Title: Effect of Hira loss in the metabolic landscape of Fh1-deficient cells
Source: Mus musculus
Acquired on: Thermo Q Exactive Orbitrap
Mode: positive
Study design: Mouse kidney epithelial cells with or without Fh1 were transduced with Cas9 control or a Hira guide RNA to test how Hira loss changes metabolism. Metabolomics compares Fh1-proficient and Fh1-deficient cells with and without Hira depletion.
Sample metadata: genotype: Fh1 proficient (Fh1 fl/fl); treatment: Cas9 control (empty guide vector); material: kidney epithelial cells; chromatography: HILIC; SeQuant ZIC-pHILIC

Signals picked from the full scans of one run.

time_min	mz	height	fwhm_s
10.77	162.076	3.5e6	10
10.79	134.045	1.4e7	10
10.83	184.063	7.6e6	18
10.85	184.061	3.0e6	29
10.87	104.107	7.0e6	5
10.90	395.160	4.4e7	35
10.90	101.071	1.1e7	16
10.92	262.050	3.9e7	51
10.92	184.067	1.2e7	22
10.92	185.071	6.6e6	25
10.92	125.000	4.1e6	16
10.94	186.077	1.5e7	28
10.94	427.105	7.6e6	24
10.94	184.084	4.3e6	30
10.98	245.113	6.2e6	12
10.98	428.179	4.5e6	10
11.00	184.073	2.0e9	28
11.00	367.139	9.3e7	24
11.00	578.226	7.7e6	19
11.00	206.055	6.0e6	37
11.17	104.107	9.2e7	14
11.17	205.082	6.8e6	9
11.23	231.097	3.5e6	12
11.27	131.118	4.4e6	12
11.31	399.144	1.3e7	17
11.33	104.107	1.4e7	5
11.33	101.071	1.3e7	88
11.33	95.060	4.1e6	17
11.35	445.164	2.9e6	12
11.37	234.077	1.4e7	20
11.41	122.071	5.5e6	17
11.42	265.111	4.8e7	17
11.42	104.070	6.8e6	6
11.50	112.087	5.6e6	6
11.50	83.060	4.9e6	6
11.52	608.088	6.6e6	9
11.52	132.077	4.6e6	5
11.52	395.109	4.0e6	8
11.52	204.087	3.0e6	9
11.54	212.043	6.8e7	9
11.54	423.130	6.5e6	8
11.56	258.110	4.2e6	30
11.58	104.070	6.5e6	9
11.66	95.060	4.3e6	17
11.69	112.087	7.5e6	20
11.69	124.087	4.1e6	7
11.69	143.081	3.2e6	36
11.71	104.070	8.4e6	10
11.71	399.144	7.3e6	9
11.71	156.077	3.4e6	10
11.71	335.073	3.4e6	8
11.73	315.158	3.2e6	15
11.77	112.087	6.9e6	9
11.79	639.123	3.1e6	5
11.81	428.036	7.4e6	20
11.81	124.087	4.2e6	40
11.91	83.060	4.9e6	14
11.97	338.076	6.2e6	9
12.02	144.982	3.9e6	329
12.04	166.097	3.3e6	249
12.08	104.070	4.1e6	5
12.16	104.071	5.8e6	7
12.16	83.060	5.2e6	22
12.33	242.642	1.2e7	10
12.33	112.087	4.5e6	8
12.35	584.088	6.3e6	9
12.37	405.009	4.0e6	8
12.37	422.035	3.8e6	9
12.39	104.071	5.9e6	26
12.49	112.087	5.0e6	8
12.62	101.071	1.2e7	16
12.62	83.060	5.5e6	12
12.64	124.087	3.8e6	22
12.64	143.081	3.0e6	158
12.66	508.002	1.7e7	19
12.76	112.087	5.0e6	15
12.78	203.150	6.5e6	14
12.95	188.115	4.1e6	9
13.05	104.070	5.7e6	15
13.05	112.087	5.5e6	16
13.05	124.087	3.6e6	9
13.11	137.071	1.2e8	13
13.11	138.074	9.3e6	13
13.11	101.071	9.2e6	36
13.11	112.087	5.3e6	8
13.11	124.087	3.5e6	10
13.22	104.070	4.7e6	5
13.22	263.087	2.9e6	8
13.26	357.249	4.7e6	14
13.30	112.087	4.3e6	6
13.30	179.128	3.2e6	12
13.34	104.071	5.9e6	13
13.34	189.160	5.5e6	12
13.34	112.087	5.3e6	9
13.40	124.087	3.2e6	5
13.46	124.087	3.1e6	7
13.50	101.071	7.2e6	9
13.67	104.070	5.9e6	15
13.85	104.070	5.7e6	15
13.93	124.087	3.0e6	8
14.06	104.070	5.7e6	6
14.12	124.087	3.0e6	11
14.16	246.181	1.6e7	12
14.18	101.071	1.5e7	47
14.18	104.071	1.2e7	21
14.18	112.087	1.1e7	15
14.18	216.632	8.4e6	5
14.18	95.060	7.0e6	47
14.18	83.060	6.4e6	145
14.18	90.091	3.5e6	15
14.18	123.594	2.9e6	5
14.53	101.071	7.2e6	15
14.59	101.071	8.1e6	12
14.61	112.087	6.6e6	26
14.61	124.087	3.0e6	12
14.68	147.113	4.4e7	12
14.68	358.200	2.0e7	11
14.68	130.086	1.5e7	12
14.68	104.070	8.3e6	28
14.68	423.182	6.9e6	19
14.68	95.060	5.4e6	21
14.68	79.021	3.2e6	11
14.70	101.071	1.0e7	30
14.84	124.087	2.9e6	5
15.03	175.119	2.1e8	14
15.03	386.206	1.6e7	14
15.03	176.116	2.9e6	14
15.03	124.087	2.8e6	19
15.05	104.071	5.9e6	11
15.13	95.060	3.6e6	16
15.27	104.071	6.0e6	12
15.50	327.007	1.7e7	342
15.50	329.004	1.6e7	334
15.50	112.087	1.4e7	86
15.50	104.071	1.4e7	14
15.50	101.071	1.4e7	36
15.50	95.060	8.0e6	8
15.50	83.060	4.8e6	25
15.50	79.021	4.7e6	16
15.50	88.076	3.5e6	32
15.50	124.087	3.2e6	47
15.50	199.169	3.2e6	306
15.50	90.091	3.1e6	29
15.72	104.071	6.4e6	12
15.72	95.060	4.0e6	22
15.97	95.060	3.6e6	6
16.01	104.071	5.9e6	13
16.11	101.071	4.8e6	6
16.17	104.070	6.0e6	14
16.17	331.001	5.0e6	337
16.17	95.060	4.1e6	14
16.17	79.021	2.9e6	27
16.34	104.071	5.4e6	11
16.36	95.060	4.5e6	7
16.40	445.164	4.3e6	20
16.46	250.051	7.3e6	20
16.50	95.060	5.8e6	9
16.50	83.060	4.0e6	48
16.50	79.021	3.9e6	6
16.54	234.077	3.0e7	44
16.71	212.033	7.2e6	15
16.73	128.953	5.1e8	16
16.73	130.958	3.2e6	16
16.77	274.910	8.4e7	14
16.77	340.882	3.7e7	14
16.77	402.882	2.4e7	14
16.77	380.874	2.2e7	14
16.77	424.864	1.6e7	14
16.77	208.938	1.3e7	15
16.77	486.838	9.5e6	11
16.77	552.810	9.1e6	11
16.77	592.828	6.5e6	11
16.77	314.902	6.1e6	14
16.77	676.811	5.3e6	10
16.77	530.828	5.1e6	13
16.77	636.792	4.7e6	10
16.77	822.793	4.2e6	11
16.77	420.867	3.4e6	11
16.77	658.774	3.3e6	11
16.77	698.792	3.3e6	11
16.79	234.918	1.2e8	16
16.79	168.946	8.8e7	16
16.79	318.900	4.8e7	14
16.79	296.918	3.4e7	16
16.79	380.900	2.4e7	14
16.79	252.928	1.8e7	15
16.79	464.882	1.7e7	13
16.79	526.883	1.6e7	14
16.79	446.846	1.5e7	13
16.79	486.864	1.4e7	13
16.79	548.865	1.4e7	13
16.79	632.847	1.1e7	13
16.79	570.847	9.7e6	13
16.79	716.829	9.5e6	11
16.79	212.936	7.5e6	16
16.79	654.829	7.4e6	13
16.79	800.811	7.2e6	11
16.79	610.865	7.1e6	13
16.79	694.847	6.0e6	13
16.79	358.892	5.9e6	14
